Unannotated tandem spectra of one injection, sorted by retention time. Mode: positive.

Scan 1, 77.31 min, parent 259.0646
strong (>30%): 199.2413 217.0955 241.1440
medium (5-30%): 62.0181 135.0394 156.9770 163.1235 175.0831 189.1031 200.1587 214.2226 215.2505 231.1790 242.2260

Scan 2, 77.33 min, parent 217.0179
strong (>30%): 155.0783 157.1258 173.0104 199.1296
medium (5-30%): 58.9308 111.0951 128.9971 135.1743 157.9832 161.1219 174.1467 175.0822 182.1743 189.2046

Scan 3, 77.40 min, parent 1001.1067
strong (>30%): 756.9343 859.7311 939.1771 965.9070 983.0641 984.0618 992.0111
medium (5-30%): 575.5591 838.6714 840.6193 857.5813 865.0576 943.6392 955.9414

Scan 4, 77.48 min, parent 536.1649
strong (>30%): 149.0450 281.0514 299.0620 415.0371
medium (5-30%): 147.0658 167.0556 221.0846 223.0639 326.9663 341.0179 344.9768 359.0288
weak (<5%): 225.0437 239.0954

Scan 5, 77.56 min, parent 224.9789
strong (>30%): 207.1464
medium (5-30%): 151.1837 164.9922 166.0668 167.0135 179.1375 182.1897 183.0915 183.9644 208.1050 209.0960
weak (<5%): 123.9888 137.0803 181.0425

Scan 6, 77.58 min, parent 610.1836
strong (>30%): 221.0845 355.0703
medium (5-30%): 149.0449 239.0953 266.9992 281.0513 285.0099 299.0621 400.9847 415.0369
weak (<5%): 147.0656 326.9660 344.9768 418.9954

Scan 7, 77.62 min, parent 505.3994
strong (>30%): 283.0365 487.3725 497.0509
medium (5-30%): 221.0717 223.1917 281.1292 301.2180 339.2810 417.0625 445.4361 447.3325 461.4930 463.3340 488.3874

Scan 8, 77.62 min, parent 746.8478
strong (>30%): 746.8472
medium (5-30%): 184.0736

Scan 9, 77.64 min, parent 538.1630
strong (>30%): 149.0448 281.0512 282.0514 283.0485 299.0616 301.0590 417.0348
medium (5-30%): 147.0656 151.0415 282.2790 300.0626 328.9627 343.0145 346.9742

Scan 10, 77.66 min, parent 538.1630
strong (>30%): 505.0853 521.1340
medium (5-30%): 281.1049 283.0230 519.7703
weak (<5%): 282.0795 299.1513 301.0226

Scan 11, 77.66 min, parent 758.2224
strong (>30%): 149.0446 184.0733 281.0511 299.0616
medium (5-30%): 147.0656 221.0843 225.0428 285.0102 326.9667 341.0176 344.9767 355.0701 359.0284 415.0374

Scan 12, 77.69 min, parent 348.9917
strong (>30%): 91.9159 109.1004 121.1008 123.0466 134.9805 139.0819 161.0789 288.9805

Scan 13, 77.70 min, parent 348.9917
strong (>30%): 331.1951
medium (5-30%): 162.9747 179.0882 195.1587 237.2037 261.2746 275.2493 285.1400 289.1278 291.1466 303.1279 305.3239 313.3215 332.3247

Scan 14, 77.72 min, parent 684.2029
strong (>30%): 221.0844 341.0177 355.0702 359.0285 429.0886
medium (5-30%): 149.0449 207.0326 225.0430 239.0954 266.9989 281.0511 285.0096 299.0617 400.9833

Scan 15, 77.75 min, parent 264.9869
strong (>30%): 222.9770 223.9783 264.9872
medium (5-30%): 221.9927 224.9790
weak (<5%): 247.2427

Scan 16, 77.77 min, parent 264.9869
strong (>30%): 247.2026
medium (5-30%): 95.0178 123.0559 149.0570 151.1422 177.1455 181.0790 191.1270 204.9295 207.0940 208.1787 209.1071 219.2119 248.1738

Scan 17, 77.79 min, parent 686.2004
strong (>30%): 149.0448 221.0843 225.0427 341.0171 342.0183 343.0148 355.0694 357.0680 359.0285 360.0274 361.0264 431.0843
medium (5-30%): 356.0724 402.9836

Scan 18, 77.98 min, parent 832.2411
strong (>30%): 184.0362 355.0843
medium (5-30%): 185.0596 281.0778 285.0674 429.1853 503.2512 773.6988 813.7126 814.7697 815.6824
weak (<5%): 221.1727 266.9923 772.6000

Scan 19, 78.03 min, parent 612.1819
strong (>30%): 221.0845 355.0702 356.0707 357.0677
medium (5-30%): 149.0449 223.0807 239.0949 281.0512 283.0493 285.0096 287.0072 299.0618 402.9827 417.0352

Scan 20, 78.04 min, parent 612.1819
strong (>30%): 355.0394 356.0406 357.0584
medium (5-30%): 579.1464 595.3176
weak (<5%): 221.0883 223.0069 281.0296 282.9751 371.1060 372.0634 373.0669 594.5395

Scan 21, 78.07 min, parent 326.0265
strong (>30%): 265.9601 266.9445 308.2138
medium (5-30%): 250.9880 265.2333 268.0500 284.1949 307.2835 309.2332
weak (<5%): 215.0968 263.2410 268.9947 285.0298 290.2415

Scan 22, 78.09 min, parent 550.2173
strong (>30%): 149.0449 221.0844 225.0430
medium (5-30%): 147.0655 207.0328 239.0952 281.0509 299.0622
weak (<5%): 209.0117 224.9811 285.0103 295.1061 350.3022 355.0700

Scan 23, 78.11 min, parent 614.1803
strong (>30%): 357.0674 358.0677 359.0658
medium (5-30%): 149.0453 221.0849 222.0857 223.0814 283.0480 285.0095 287.0066 355.0695 356.0711 402.9829 403.9827

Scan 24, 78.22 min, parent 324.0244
strong (>30%): 264.0514 264.9669 306.2970
medium (5-30%): 108.9735 180.0852 212.1134 247.2276 260.2517 266.0481 278.2691 282.2260 288.3318 305.3400 307.3121

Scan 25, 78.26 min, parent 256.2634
strong (>30%): 238.1992 256.2618
medium (5-30%): 179.9257 196.2345 198.2022 214.1418 239.2025
weak (<5%): 154.0660 197.2541 199.1398 200.0586 215.0257 220.2263 228.0069

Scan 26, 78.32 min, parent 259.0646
strong (>30%): 177.1732 199.1479 217.0099 241.2397 242.2816
medium (5-30%): 90.0714 139.0302 163.0479 185.0630 213.2231 215.1077 216.1775 223.2069 231.2113

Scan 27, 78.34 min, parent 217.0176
strong (>30%): 155.1300 157.1216 173.0610 199.1247
medium (5-30%): 121.1615 123.0146 129.1583 158.0201 161.0777 175.1803 176.1284 200.2060
weak (<5%): 181.1700 189.1773

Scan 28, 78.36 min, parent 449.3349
strong (>30%): 141.1290 142.1396 291.1919 391.3296 431.4616
medium (5-30%): 85.1154 289.2000 290.2759 308.3081 309.2437 389.3383 413.4666 432.4206 433.2724

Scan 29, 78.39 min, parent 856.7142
strong (>30%): 184.0190
medium (5-30%): 600.6608 796.7199 797.7960 838.9022
weak (<5%): 551.6873 592.5367 599.6956 673.7642 696.6539 715.7745 771.5671 821.1088 839.7515

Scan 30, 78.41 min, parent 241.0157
strong (>30%): 180.9712 181.9736 223.1908
medium (5-30%): 183.0335 195.2180 197.1565 199.1601 205.2145
weak (<5%): 111.1072 177.1736 200.1129 224.1207

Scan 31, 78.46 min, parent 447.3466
strong (>30%): 141.0608 289.1329 307.2213
medium (5-30%): 85.0457 99.0550
weak (<5%): 149.0009 287.8864 429.3834 431.2660

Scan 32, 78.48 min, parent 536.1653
strong (>30%): 149.0449 281.0513 299.0619 415.0370
medium (5-30%): 147.0657 167.0555 221.0846 223.0638 326.9660 341.0179 344.9766 359.0290
weak (<5%): 239.0951 355.0699

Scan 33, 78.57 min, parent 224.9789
strong (>30%): 179.1560 207.0966
medium (5-30%): 111.0325 137.0732 151.1664 165.0222 168.2186 182.0350 183.0790 184.0444 189.1552 197.0905 208.1356 209.0684

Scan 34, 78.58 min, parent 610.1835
strong (>30%): 355.0703
medium (5-30%): 149.0450 221.0846 239.0952 266.9992 281.0514 285.0099 299.0620 400.9849 415.0371
weak (<5%): 147.0657 326.9662 344.9768 418.9954

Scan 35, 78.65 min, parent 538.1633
strong (>30%): 149.0449 281.0512 282.0517 283.0484 299.0618 301.0591 417.0347
medium (5-30%): 147.0657 151.0415 221.0844 300.0621 343.0155 346.9736 361.0263

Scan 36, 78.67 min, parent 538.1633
strong (>30%): 505.2050 521.1649
medium (5-30%): 281.1171 283.0409
weak (<5%): 282.1262 299.1424 504.5800 519.7310

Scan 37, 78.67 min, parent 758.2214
strong (>30%): 149.0449 184.0734 281.0511 299.0618 341.0174
medium (5-30%): 147.0655 221.0845 225.0427 285.0104 326.9666 344.9768 355.0706 359.0281 415.0366

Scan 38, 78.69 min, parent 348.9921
strong (>30%): 100.1001 118.1233 144.8145 163.8904 288.9818 331.2468

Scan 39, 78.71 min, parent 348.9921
strong (>30%): 289.0655 331.2254
medium (5-30%): 179.0414 235.2965 251.2107 261.2256 289.6927 291.0473 303.1597 305.1909 306.0651 330.2657 332.2357 347.1136

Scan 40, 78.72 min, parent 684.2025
strong (>30%): 221.0845 341.0178 355.0703 359.0286 429.0884
medium (5-30%): 149.0449 223.0641 225.0431 239.0952 266.9994 281.0512 285.0098 299.0620 400.9847

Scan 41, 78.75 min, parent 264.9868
strong (>30%): 222.9770 223.9782 264.9871
medium (5-30%): 221.9930 224.9790
weak (<5%): 247.2419 247.9720

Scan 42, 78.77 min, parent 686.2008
strong (>30%): 149.0449 221.0847 225.0429 341.0175 342.0184 343.0157 355.0690 357.0673 359.0282 360.0291 361.0263 431.0877
medium (5-30%): 356.0698 429.0880

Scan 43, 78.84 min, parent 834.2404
strong (>30%): 184.0733
medium (5-30%): 149.0447 185.0773 221.0843 239.0945 281.0504 285.0097 299.0614 341.0175 355.0703 356.0690 357.0670
weak (<5%): 225.0442 282.0506

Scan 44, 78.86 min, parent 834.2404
strong (>30%): 184.0304 355.0638 356.0623 357.0587
medium (5-30%): 267.0549 281.0703 283.0374 431.1389 503.2122 505.3153 579.1301 774.7098 775.6648 816.3232

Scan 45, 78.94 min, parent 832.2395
strong (>30%): 183.9454 355.0876
medium (5-30%): 281.0434 429.1475 503.3042 773.6530 815.1652
weak (<5%): 185.0533 266.9238 341.1215 577.0925 771.6536 772.7378 813.7250

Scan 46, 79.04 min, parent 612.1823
strong (>30%): 221.0846 355.0704 356.0707 357.0679
medium (5-30%): 149.0449 223.0810 239.0953 281.0514 283.0482 285.0099 287.0067 299.0620 402.9832 417.0356

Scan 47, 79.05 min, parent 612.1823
strong (>30%): 355.0683 356.0811 357.0517
medium (5-30%): 373.1007 579.1873 595.1064
weak (<5%): 221.0681 222.9932 281.0085 282.0918 283.0108 371.2152

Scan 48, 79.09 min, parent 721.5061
strong (>30%): 184.0358 661.4158 663.5771 665.2060 703.5326 704.5799
medium (5-30%): 507.1129 576.1937 591.0593 608.7552 619.3808 662.6981 693.7381 712.7188

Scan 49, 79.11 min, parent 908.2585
strong (>30%): 355.0515 356.1188 429.1275 430.1608 431.1949 625.6544 848.6989
medium (5-30%): 341.1045 357.1660 606.7573 823.5504 826.3342 849.6711 891.6865

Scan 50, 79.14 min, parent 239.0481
strong (>30%): 178.9611 197.0108 221.1214
medium (5-30%): 89.0826 133.0054 177.0671 181.0735 182.0897 193.1302 195.0206 196.0888 203.1812 222.2159
weak (<5%): 180.1781

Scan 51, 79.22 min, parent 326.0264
strong (>30%): 266.0233 267.0161 308.3218
medium (5-30%): 268.2082 284.1975 290.2713 307.2761 309.2005
weak (<5%): 111.0509 249.2207 251.2009 252.1849 263.3227 291.2332

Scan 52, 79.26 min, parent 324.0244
strong (>30%): 264.0804 265.0174 306.2771 307.2721
medium (5-30%): 165.1045 180.0323 236.2181 250.2389 266.1228 267.1508 279.2095 280.2145 282.2566 305.3090

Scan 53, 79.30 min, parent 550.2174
strong (>30%): 149.0449 221.0844 225.0430 239.0952
medium (5-30%): 147.0658 207.0328 281.0512 295.1031 299.0611 355.0718 369.1218
weak (<5%): 209.0120 341.0153 491.2453

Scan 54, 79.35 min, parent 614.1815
strong (>30%): 357.0676 358.0681 359.0664
medium (5-30%): 149.0454 221.0844 222.0848 223.0811 283.0488 287.0063 301.0590 355.0699 356.0704 402.9825 419.0330

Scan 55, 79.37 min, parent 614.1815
strong (>30%): 357.0841 358.0613 359.0451
medium (5-30%): 221.0630 355.1674 356.0762 373.2015 415.3956 581.2524 596.7057 597.5786
weak (<5%): 374.2617 375.2844 579.5637

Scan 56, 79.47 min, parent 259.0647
strong (>30%): 259.0660
medium (5-30%): 185.1201 199.0990 201.2449 213.1521 214.9995 217.1252 241.1319 242.1435 243.0007
weak (<5%): 159.0038 188.0923 218.0947 245.0862

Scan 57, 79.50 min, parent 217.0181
strong (>30%): 155.0837 157.1067 173.1513 199.1573
medium (5-30%): 130.0893 133.0253 158.0369 159.1046 161.1665 174.1259 175.0469 181.1579 189.1167 200.1775

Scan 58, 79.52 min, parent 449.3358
strong (>30%): 141.1474 291.2285 431.4695 432.4013
medium (5-30%): 142.1084 179.0693 289.2344 290.3149 308.2832 389.3212 390.2478 391.2213 413.4008 433.2925

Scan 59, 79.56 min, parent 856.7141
strong (>30%): 184.0006
medium (5-30%): 573.7853 599.7259 600.8089 771.6872 797.7950 838.7836 839.3980
weak (<5%): 562.7392 578.8474 768.7753 794.0254 796.8281 798.4900

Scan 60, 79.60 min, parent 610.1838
strong (>30%): 355.0703
medium (5-30%): 149.0449 221.0845 239.0952 266.9992 281.0514 285.0099 299.0619 400.9847 415.0370
weak (<5%): 147.0657 344.9768 418.9952 489.0557

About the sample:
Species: Homo sapiens
Instrument: LTQ Orbitrap Velos
Preparation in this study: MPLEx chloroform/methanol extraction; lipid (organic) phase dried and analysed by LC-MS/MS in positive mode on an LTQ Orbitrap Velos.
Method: lipidomics, positive mode
Material: Calu-3 2B4 cells
Treatment: MERS-CoV delta4b mutant infection
Time: 12 hours
Title: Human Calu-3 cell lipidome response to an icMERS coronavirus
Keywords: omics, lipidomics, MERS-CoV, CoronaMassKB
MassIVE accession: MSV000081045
